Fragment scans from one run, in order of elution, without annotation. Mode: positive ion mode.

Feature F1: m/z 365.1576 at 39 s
76.038:33 87.924:25 89.061:43 105.064:29 122.056:35 123.103:25 124.082:21 136.062:38 136.921:22 139.039:39 161.119:28 168.085:30 173.997:36 182.094:28 221.137:21 223.940:28 277.890:26 282.992:26 305.155:76 322.027:22 322.119:39 332.878:27 344.910:36 346.101:27 347.173:51 362.700:29 363.161:757 365.158:999

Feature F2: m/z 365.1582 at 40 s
133.085:22 144.083:26 145.107:21 149.022:40 185.002:22 247.060:28 251.079:20 294.079:21 301.015:22 305.167:42 306.161:52 308.961:26 321.064:24 321.123:30 339.967:25 343.885:21 363.094:38 363.162:999 365.159:880

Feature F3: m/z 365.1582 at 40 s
86.096:19 88.045:21 107.068:18 117.085:22 132.968:20 133.086:23 155.972:22 182.083:17 193.077:18 197.997:16 200.179:21 252.961:17 280.115:17 293.782:16 299.047:31 299.979:17 305.160:72 324.887:18 343.225:31 344.249:18 359.263:17 363.110:25 363.163:803 365.158:999

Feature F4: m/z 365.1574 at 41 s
277.095:18 305.161:53 362.702:18 363.164:776 365.157:999

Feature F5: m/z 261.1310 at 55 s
120.079:49 169.932:64 175.084:52 189.094:67 214.931:54 232.926:49 236.890:67 261.131:999

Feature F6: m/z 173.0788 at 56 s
84.963:116 85.962:43 86.096:68 93.071:87 109.105:94 119.954:89 131.927:59 132.002:68 132.098:82 150.017:112 154.966:59 156.175:89 167.951:68 168.025:32 169.001:62 173.079:999

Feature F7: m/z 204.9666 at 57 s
87.042:325 91.056:383 97.963:407 119.001:151 128.953:418 132.979:430 139.051:999 143.060:395 144.980:430 146.062:383 161.061:488 163.028:569 178.974:430 181.948:558 183.082:325 183.122:348 188.057:139 204.965:569

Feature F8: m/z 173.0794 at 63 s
107.949:116 143.994:75 148.945:82 149.961:99 150.016:331 154.967:95 167.954:51 173.077:999

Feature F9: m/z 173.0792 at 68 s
85.062:126 86.095:122 102.970:137 109.098:59 125.961:218 128.107:89 139.975:122 148.980:237 149.942:111 150.017:252 162.007:196 173.078:999

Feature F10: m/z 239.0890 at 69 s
89.062:171 97.102:180 116.983:73 127.978:58 131.052:110 133.087:100 163.076:85 169.929:110 174.983:64 175.094:94 192.913:67 203.909:82 215.922:82 219.095:110 221.132:97 222.978:137 233.922:61 239.092:999

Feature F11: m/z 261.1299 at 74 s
117.093:97 147.958:142 168.023:94 168.929:113 174.000:133 192.043:91 217.905:110 218.980:84 259.113:184 261.133:999

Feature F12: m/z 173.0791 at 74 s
84.953:39 86.093:36 109.098:89 109.957:61 128.981:36 131.934:138 132.003:36 137.094:61 143.999:124 145.989:69 148.977:148 149.937:109 150.020:73 162.005:69 167.951:63 173.081:999

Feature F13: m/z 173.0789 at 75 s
84.960:241 102.968:69 103.951:165 116.972:100 119.085:119 120.980:149 128.112:130 131.976:130 132.003:80 132.047:119 149.940:371 150.009:142 155.069:130 155.979:142 173.079:999

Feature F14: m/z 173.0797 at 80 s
122.017:61 130.965:37 132.147:26 142.981:51 149.941:87 150.014:161 153.963:92 155.109:75 155.962:59 168.981:47 173.079:999

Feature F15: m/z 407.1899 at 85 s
82.064:26 88.084:25 125.133:27 132.957:31 133.967:22 141.968:11 163.010:44 167.073:30 180.059:37 203.102:23 211.139:39 238.071:30 251.009:26 265.023:14 289.185:27 325.060:27 331.657:38 339.228:30 349.022:16 349.182:124 356.975:28 357.229:30 359.245:30 405.166:18 407.189:999

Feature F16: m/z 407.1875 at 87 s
117.068:36 131.979:25 133.974:36 139.034:30 147.070:34 188.981:32 225.216:20 250.918:18 253.983:35 269.883:30 291.068:26 315.092:27 320.031:33 329.847:36 338.992:20 339.239:37 349.180:101 355.184:29 357.227:16 362.190:22 370.198:22 388.103:31 405.181:29 405.216:16 405.310:22 405.395:14 407.190:999

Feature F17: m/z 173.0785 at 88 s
87.041:161 88.012:123 101.939:84 113.058:116 125.963:168 129.051:186 130.968:151 131.934:133 132.002:214 149.938:109 150.011:140 167.967:193 169.949:91 173.081:999

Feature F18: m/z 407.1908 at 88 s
98.099:24 145.025:37 155.984:43 202.974:48 205.093:56 219.122:26 244.100:44 280.886:39 296.903:56 320.872:38 337.828:43 342.237:31 349.181:72 350.172:23 356.852:29 357.237:39 363.225:17 368.890:34 383.960:38 387.049:26 391.818:65 400.323:21 405.177:36 405.207:24 407.187:999

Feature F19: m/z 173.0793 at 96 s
84.960:274 89.940:176 97.100:127 118.970:78 120.977:106 140.023:53 143.998:102 150.012:49 151.939:143 162.009:123 167.951:74 173.080:999

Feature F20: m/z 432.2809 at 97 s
89.059:539 133.087:999 134.089:52 150.966:22 175.101:20 177.112:570 195.109:20 221.136:104 222.145:33 239.147:38 265.162:29 283.174:69 309.191:29 327.199:69 351.787:21 371.233:71 409.836:29 415.155:22 415.256:855 416.257:189 417.254:50 418.259:21 429.303:20 432.275:74

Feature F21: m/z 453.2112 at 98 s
91.048:111 95.932:53 109.106:103 172.905:60 192.995:66 228.933:68 231.049:51 271.107:57 304.892:68 334.960:82 336.825:66 341.204:74 343.873:84 344.965:53 368.893:62 372.841:49 378.877:64 379.076:51 388.795:68 390.304:66 391.796:66 393.212:347 393.839:76 435.218:158 451.133:64 451.217:999 451.311:51 453.213:656

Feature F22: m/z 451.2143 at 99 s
96.079:67 133.084:33 153.000:48 153.055:22 160.018:46 167.052:45 180.099:32 211.937:30 227.042:56 261.095:29 275.114:27 293.028:54 297.127:56 307.167:102 328.848:48 357.834:56 371.354:49 393.213:205 394.228:72 395.222:70 402.972:17 418.766:43 451.215:999

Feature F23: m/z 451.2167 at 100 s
112.043:54 149.136:33 155.054:37 184.092:30 213.075:35 232.094:37 243.899:34 254.065:20 291.186:36 306.850:26 310.917:28 315.100:24 326.028:30 349.198:66 353.846:37 355.906:43 357.050:32 386.429:35 392.692:14 393.210:35 393.285:37 407.184:43 409.352:30 451.215:999

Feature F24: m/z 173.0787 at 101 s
84.959:72 108.915:95 148.979:104 149.051:39 149.939:70 150.011:100 155.979:102 156.111:88 173.079:999

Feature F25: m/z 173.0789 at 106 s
84.960:112 100.926:80 102.972:213 104.011:80 107.948:78 109.026:92 120.985:85 126.092:82 131.084:78 131.930:80 132.007:158 137.099:90 142.984:87 143.996:44 145.074:124 148.940:95 148.976:138 149.851:61 149.936:112 150.014:308 154.998:65 156.077:82 167.948:95 170.960:87 171.064:104 173.078:999

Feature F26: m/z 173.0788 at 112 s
84.958:776 95.037:129 107.952:110 109.099:144 116.002:227 122.026:204 126.998:49 127.077:151 130.961:114 131.926:68 142.985:174 145.072:170 148.977:125 149.939:254 149.965:155 150.012:98 150.940:106 155.984:140 159.088:155 161.085:125 162.007:178 163.002:76 173.077:999

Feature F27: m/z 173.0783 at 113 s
84.963:84 88.016:101 106.021:93 112.007:41 116.978:51 120.979:78 131.935:99 132.002:70 145.075:258 147.072:74 147.082:97 148.976:119 149.938:105 150.022:78 150.082:72 154.080:122 154.963:66 159.071:23 167.950:41 173.081:999

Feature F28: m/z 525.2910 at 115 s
124.978:30 131.085:47 205.097:41 205.130:84 263.912:47 289.101:45 303.930:51 310.202:35 342.227:31 343.066:37 382.925:38 413.171:28 498.784:31 522.220:57 525.289:999

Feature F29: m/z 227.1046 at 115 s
95.082:97 116.001:72 118.970:88 119.975:88 134.939:69 142.964:57 155.023:40 163.018:67 163.935:122 164.080:69 177.982:72 179.956:111 181.951:200 184.924:69 184.976:137 186.953:99 204.970:101 205.094:126 207.058:76 208.889:69 227.107:999

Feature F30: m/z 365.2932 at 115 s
89.064:143 131.928:132 134.997:170 149.025:211 156.141:698 164.110:121 165.036:151 183.150:999 184.154:124 210.896:117 212.114:177 213.186:143 237.155:140 250.051:106 305.173:102 315.900:128 317.895:143 319.838:106 322.021:132 322.903:158 324.384:132 337.204:143 338.838:162 340.235:162 340.917:121 341.182:151 361.013:113 363.265:132

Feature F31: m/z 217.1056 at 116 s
83.049:96 98.103:119 113.964:70 128.964:101 133.927:96 150.077:142 174.974:67 210.973:46 212.958:130 217.106:999

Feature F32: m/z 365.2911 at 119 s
137.023:51 140.093:63 143.003:84 149.021:68 150.032:68 156.139:755 157.136:144 159.153:70 166.002:137 171.138:72 183.043:79 183.150:999 185.016:42 193.095:65 208.973:51 220.886:61 273.101:70 276.094:102 316.892:54 319.819:98 340.172:70 343.214:68 343.883:109 344.831:35 347.368:88 355.199:75 363.245:65

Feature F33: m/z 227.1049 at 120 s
112.049:136 113.966:136 118.940:161 128.951:212 136.955:126 139.175:262 145.928:262 159.971:212 162.095:156 163.938:156 181.076:182 181.943:166 183.080:389 184.977:151 203.946:151 205.087:999 207.054:161

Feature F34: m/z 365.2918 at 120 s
156.138:646 157.141:109 170.120:56 183.149:999 184.157:34 207.055:56 221.134:69 228.885:85 231.106:66 248.002:41 259.910:28 271.131:48 271.927:41 281.098:54 293.201:24 315.892:60 323.876:32 336.958:62 337.076:34 341.881:29 363.161:41

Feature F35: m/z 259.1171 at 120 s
146.056:163 151.978:89 168.066:100 170.965:97 211.183:45 230.250:97 230.998:134 253.951:97 254.950:59 259.116:999

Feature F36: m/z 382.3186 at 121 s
85.062:50 97.102:37 109.065:54 120.043:44 136.069:46 143.009:41 150.983:38 156.138:381 183.149:999 183.221:54 184.153:102 203.118:66 204.837:40 205.134:37 206.196:61 211.132:90 219.083:46 220.031:37 230.117:47 236.834:40 246.087:59 248.126:46 252.075:42 259.102:47 274.101:37 276.908:44 293.198:38 293.881:40

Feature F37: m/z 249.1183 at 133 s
89.057:18 100.988:20 105.066:20 107.087:17 137.004:18 143.068:21 145.018:51 149.038:28 161.066:27 163.026:46 166.018:23 174.071:34 181.040:63 189.042:18 191.078:21 193.068:20 202.103:18 205.092:39 207.053:178 209.066:32 220.006:27 226.123:21 227.105:81 230.046:18 231.062:20 233.074:18 242.067:20 249.119:999

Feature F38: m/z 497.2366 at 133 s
437.236:187 438.232:22 495.242:999 497.236:519

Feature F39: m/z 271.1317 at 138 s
113.035:53 119.002:44 124.994:30 126.048:44 137.012:75 139.038:42 139.057:33 145.019:80 152.059:44 161.067:99 163.028:126 175.024:52 177.046:34 181.039:101 183.078:117 185.866:45 189.047:34 195.101:30 205.040:34 207.055:388 211.995:32 218.098:47 225.067:66 226.066:28 233.070:60 249.119:55 251.080:214 271.131:999

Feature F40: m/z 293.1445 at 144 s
87.046:26 93.067:21 119.002:36 139.051:59 145.017:93 161.066:68 163.027:76 174.070:35 176.072:22 180.029:20 181.040:50 182.068:28 189.045:68 193.060:25 194.975:21 205.093:24 207.055:132 214.113:19 218.097:20 227.105:24 233.071:89 251.081:201 255.075:27 271.058:24 271.128:55 277.097:78 287.171:22 293.144:999

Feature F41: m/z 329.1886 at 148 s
80.052:42 87.042:31 89.059:999 99.044:24 102.069:23 105.068:32 122.060:29 131.070:24 133.087:356 138.081:27 140.067:29 144.078:267 150.045:23 166.091:98 173.085:31 175.003:25 177.111:233 178.116:47 188.104:69 193.107:28 221.139:135 261.135:28 265.173:36 283.176:63 291.168:24 308.165:22 314.153:31 329.188:27

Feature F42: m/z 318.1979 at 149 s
80.054:72 87.047:47 89.059:999 90.062:29 91.072:25 102.068:216 107.068:50 111.074:106 124.081:121 131.067:30 133.086:630 134.087:35 146.098:51 155.101:90 176.114:21 177.113:169 221.140:50 256.236:21

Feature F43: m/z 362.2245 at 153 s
80.055:106 87.044:74 89.059:999 90.061:77 91.073:41 102.068:80 107.072:33 115.074:66 124.081:160 131.069:43 133.087:616 134.091:69 145.090:32 146.094:62 155.098:45 156.108:33 164.103:29 166.090:28 171.008:38 177.111:238 178.121:28 199.125:80 210.162:29 221.136:49 223.142:42 255.114:31 278.859:30 329.279:29

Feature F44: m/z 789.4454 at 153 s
89.059:23 90.063:8 133.085:14 177.115:7 768.460:9 785.497:28 786.496:12 787.437:10 789.446:999

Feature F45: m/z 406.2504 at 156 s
80.053:377 87.045:222 89.059:999 101.079:48 102.069:235 104.082:47 111.077:64 118.072:47 121.071:57 124.080:94 133.084:743 142.091:104 144.075:66 146.098:93 155.100:48 175.100:100 177.109:288 185.134:47 196.133:44 197.067:50 199.122:80 205.093:48 258.034:115 286.029:95 304.034:60 403.706:70 404.103:54 404.195:62

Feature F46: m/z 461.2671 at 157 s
87.043:66 89.060:999 90.063:71 102.068:25 107.071:41 111.072:29 115.073:22 122.063:24 124.080:54 133.086:771 133.141:22 134.090:47 144.078:326 146.100:42 155.099:69 166.090:177 167.094:30 175.096:83 177.112:467 188.104:88 210.116:26 221.140:107 239.151:38 283.179:31 371.233:23 391.195:32 458.232:35 459.289:35

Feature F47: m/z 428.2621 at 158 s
80.054:152 87.045:210 89.060:789 102.069:320 103.023:106 117.091:110 124.080:230 133.084:999 147.041:144 154.958:96 155.101:360 160.077:80 177.113:222 184.075:80 193.050:82 195.205:80 214.159:88 216.040:96 242.106:78 258.102:78 290.976:96 304.114:78 370.357:90 395.027:98 397.654:96 410.316:112 426.132:130 426.222:172

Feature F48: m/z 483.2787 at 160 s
80.048:65 87.045:344 89.059:999 107.069:105 119.087:111 124.080:239 129.068:88 131.088:77 133.086:693 134.089:113 142.095:75 144.078:185 166.048:65 166.091:419 177.112:586 188.107:164 199.121:69 201.115:293 235.128:70 243.121:105 249.132:74 303.141:84 343.190:79 345.135:84 420.152:70 463.319:85 481.259:481 483.278:144

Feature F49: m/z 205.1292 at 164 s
107.046:188 117.071:761 136.954:142 151.007:121 159.115:330 160.117:142 163.080:84 177.092:100 178.120:121 180.044:217 205.127:999

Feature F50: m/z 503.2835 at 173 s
79.052:27 87.043:25 89.059:82 115.053:28 121.103:27 124.082:70 133.063:22 133.085:62 139.075:28 143.104:40 153.078:53 172.084:25 175.097:27 177.166:22 199.132:135 221.135:27 244.091:29 261.124:25 289.071:22 289.166:24 331.174:54 362.053:26 380.231:23 500.293:23 501.193:24 501.267:86 501.333:23 503.283:999

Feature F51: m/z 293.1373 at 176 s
123.118:247 127.965:301 133.106:408 151.112:742 157.089:398 161.074:344 175.108:419 176.974:355 182.078:247 192.106:333 206.141:312 211.135:279 215.120:279 220.148:333 233.114:999 235.137:527 236.033:451 237.058:226 243.149:559 247.052:355 266.138:236 275.206:570 291.161:613

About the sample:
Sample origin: Homo sapiens
MS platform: maXis
Treatment: diet with fewer than 10 types of plants
Method: maXis QTOF LC-MS
Data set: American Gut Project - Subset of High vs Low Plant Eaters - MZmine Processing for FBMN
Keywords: Metabolomics, Feature Based Molecular Networking
